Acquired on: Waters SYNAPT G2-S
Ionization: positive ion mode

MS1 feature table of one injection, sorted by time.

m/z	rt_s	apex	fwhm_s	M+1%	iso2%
983.228	233	1.4e3	3	-	-
305.293	233	1.2e3	26	-	-
1129.262	233	1.2e3	23	-	-
949.243	234	9.4e2	3	-	-
214.247	234	8.9e2	30	-	-
1054.246	235	1.6e3	31	-	-
834.200	236	2.3e3	38	-	-
908.215	236	2.1e3	38	64	-
236.055	236	1.9e3	19	-	-
1055.246	236	1.7e3	27	-	-
191.068	236	8.9e2	34	-	-
980.231	237	2.1e3	64	-	-
835.200	237	1.3e3	28	-	-
907.216	237	2.4e3	62	-	-
1056.246	237	1.7e3	25	65	42
832.201	237	3.3e3	160	-	-
906.216	239	2.6e3	82	-	-
1128.261	239	1.1e3	14	-	-
1131.258	239	9.2e2	18	-	-
759.186	239	3.7e3	149	-	-
833.201	239	2.7e3	43	-	-
981.232	239	1.9e3	12	-	-
761.188	243	1.3e3	2	-	-
982.230	243	2.0e3	19	26	-
758.186	244	4.9e3	176	-	-
536.142	244	1.6e3	84	46	42
1056.258	244	9.3e2	2	-	-
835.191	244	9.3e2	2	-	-
761.184	246	1.5e3	79	46	-
1130.261	246	1.4e3	29	61	-
909.216	246	1.4e3	6	-	-
982.230	247	1.6e3	23	-	-
284.322	247	9.3e2	20	-	-
1129.272	247	9.9e2	3	-	-
907.217	251	1.8e3	12	-	-
874.226	251	1.4e3	17	-	-
982.237	251	1.4e3	4	-	-
949.242	253	1.4e3	15	-	-
1055.254	257	1.3e3	1	-	-
1097.269	260	1.2e3	5	-	-
1024.255	260	9.2e2	7	-	-
1171.286	263	1.0e3	21	-	-
284.321	264	9.3e2	19	-	-
1169.283	264	9.7e2	6	-	-
1057.245	265	9.8e2	5	-	-
1021.254	267	1.3e3	39	-	-
537.143	267	9.1e2	9	-	-
1056.246	267	1.3e3	13	-	-
908.223	271	1.2e3	4	-	-
687.169	271	1.3e3	17	39	-
1129.262	274	9.8e2	33	-	-
1023.255	274	1.5e3	61	59	-
1056.251	274	1.1e3	2	-	-
1170.289	277	8.9e2	10	-	-
611.157	277	2.0e3	45	-	-
949.239	277	1.5e3	22	28	-
799.209	277	1.1e3	35	-	-
1056.245	277	1.4e3	6	-	-
835.198	277	1.1e3	4	-	-
982.230	279	1.7e3	47	-	-
1022.257	279	1.6e3	21	-	-
873.225	280	1.8e3	101	-	-
236.056	280	1.6e3	40	-	-
1096.272	280	1.3e3	42	100	-
949.241	280	1.4e3	8	-	-
906.226	280	1.5e3	4	-	-
835.200	280	8.8e2	4	-	-
261.053	281	1.1e3	17	-	-
1095.272	281	1.1e3	27	-	-
686.170	281	2.8e3	90	-	-
907.217	281	2.0e3	33	-	-
612.155	286	1.8e3	31	-	-
458.457	286	1.2e3	2	-	-
334.326	287	9.3e2	20	-	-
906.216	290	2.4e3	48	-	-
874.227	290	1.6e3	55	-	-
78.985	290	9.8e2	21	-	-
1054.250	290	1.4e3	7	-	-
1056.248	291	1.3e3	9	-	-
1021.258	291	1.3e3	23	-	-
760.188	291	2.2e3	1	-	-
486.483	291	1.1e3	18	-	-
835.200	292	1.2e3	24	-	-
834.202	293	2.0e3	3	-	-
909.215	293	1.0e3	33	-	-
1054.246	293	1.3e3	7	-	-
687.166	295	1.1e3	9	30	-
907.209	295	1.4e3	4	-	-
906.221	295	1.9e3	5	-	-
1024.256	297	8.9e2	11	-	-
949.238	301	1.4e3	5	-	-
1097.270	301	1.2e3	7	-	-
1095.270	301	1.1e3	4	-	-
284.322	301	1.0e3	14	-	-
1170.284	302	9.6e2	4	-	-
907.216	302	1.8e3	25	-	-
305.292	302	1.0e3	40	-	-
983.228	303	9.2e2	6	-	-
908.216	303	1.9e3	12	-	-
760.184	306	2.7e3	66	-	-
